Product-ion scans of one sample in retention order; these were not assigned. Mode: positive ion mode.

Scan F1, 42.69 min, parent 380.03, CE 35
[311.92,100]
[310.97,45]
[309.94,19]
[313.00,12]

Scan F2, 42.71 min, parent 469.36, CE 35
[381.24,100]
[235.15,71]
[451.20,58]
[404.08,58]
[452.97,50]
[452.02,38]
[450.21,35]
[460.09,32]
[439.04,27]
[380.07,26]
[427.15,25]
[297.15,23]
[422.90,22]
[453.87,20]
[425.16,20]
[334.11,17]
[444.26,16]
[459.11,16]
[337.20,15]
[271.20,15]
[438.05,15]
[407.52,14]
[410.01,14]
[386.90,14]
[382.26,14]
[364.83,13]
[315.12,13]
[440.13,13]

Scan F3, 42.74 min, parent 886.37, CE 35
[330.19,100]
[702.11,64]
[771.14,30]
[261.07,26]
[799.30,26]
[580.20,22]
[331.21,21]
[703.19,21]
[852.31,19]
[376.14,18]
[312.14,16]
[868.29,16]
[708.21,16]
[869.11,15]
[465.26,14]
[606.26,12]
[744.20,12]
[867.67,11]
[521.09,10]
[563.19,10]
[772.04,10]
[800.22,9]
[493.01,9]
[589.82,9]
[705.25,9]
[294.10,8]
[377.16,7]
[422.16,7]

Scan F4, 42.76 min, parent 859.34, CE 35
[840.15,100]
[839.05,37]
[841.17,37]
[813.19,36]
[828.16,22]
[816.78,20]
[736.20,19]
[695.21,19]
[814.45,17]
[841.86,15]
[843.12,14]
[681.22,14]
[827.44,14]
[311.16,13]
[822.15,11]
[826.28,11]
[570.79,11]
[775.57,11]
[812.13,11]
[589.34,11]
[772.13,10]
[609.15,10]
[677.41,10]
[683.74,10]
[323.16,10]
[815.45,9]
[773.29,9]
[795.42,9]

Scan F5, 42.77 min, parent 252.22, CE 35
[207.09,100]
[208.05,13]
[195.12,2]

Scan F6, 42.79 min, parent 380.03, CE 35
[311.95,100]
[310.96,36]
[309.98,14]
[312.93,12]

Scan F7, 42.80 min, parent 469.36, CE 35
[451.18,100]
[452.08,95]
[235.16,90]
[448.18,42]
[381.20,40]
[425.06,37]
[450.26,34]
[424.24,30]
[403.94,28]
[297.20,27]
[453.40,27]
[387.56,26]
[446.08,26]
[382.00,26]
[449.30,26]
[427.01,25]
[459.85,25]
[438.90,24]
[458.76,22]
[237.15,21]
[429.26,21]
[439.74,21]
[414.93,20]
[380.40,20]
[425.93,18]
[279.80,18]
[433.16,18]
[355.75,17]

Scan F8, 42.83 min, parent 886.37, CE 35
[330.15,100]
[702.05,65]
[771.11,35]
[799.13,27]
[261.17,27]
[580.25,26]
[703.23,21]
[376.12,18]
[869.22,17]
[868.25,17]
[331.31,16]
[606.14,16]
[772.22,15]
[521.07,15]
[465.24,14]
[744.30,13]
[312.24,12]
[800.14,12]
[590.28,11]
[563.32,9]
[557.16,8]
[493.23,8]
[277.16,8]
[705.19,8]
[745.44,7]
[850.05,7]
[687.21,7]
[581.25,6]

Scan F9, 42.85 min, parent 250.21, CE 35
[172.98,100]
[114.90,34]
[117.01,14]
[174.10,10]
[175.09,8]
[101.08,7]
[230.96,5]
[115.90,2]

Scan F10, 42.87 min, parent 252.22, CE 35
[207.07,100]
[208.20,9]

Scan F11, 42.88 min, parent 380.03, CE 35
[311.93,100]
[310.94,43]
[309.96,17]
[312.96,13]

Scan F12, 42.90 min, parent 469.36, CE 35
[235.30,100]
[452.18,99]
[453.45,85]
[451.20,76]
[454.24,62]
[365.10,57]
[381.09,52]
[380.17,50]
[424.35,47]
[425.35,44]
[408.14,41]
[427.22,41]
[382.13,41]
[444.98,39]
[296.97,36]
[460.29,36]
[450.46,35]
[399.21,34]
[439.25,33]
[315.01,30]
[365.95,25]
[382.91,24]
[458.93,24]
[379.38,24]
[449.37,22]
[455.18,22]
[461.40,22]
[445.85,22]

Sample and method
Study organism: Lotus japonicus
Mass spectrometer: LTQ-FT (Thermo Fisher Scientific)
This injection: organism: Lotus japonicus; tissue: stem; ecotype: MG-20
Data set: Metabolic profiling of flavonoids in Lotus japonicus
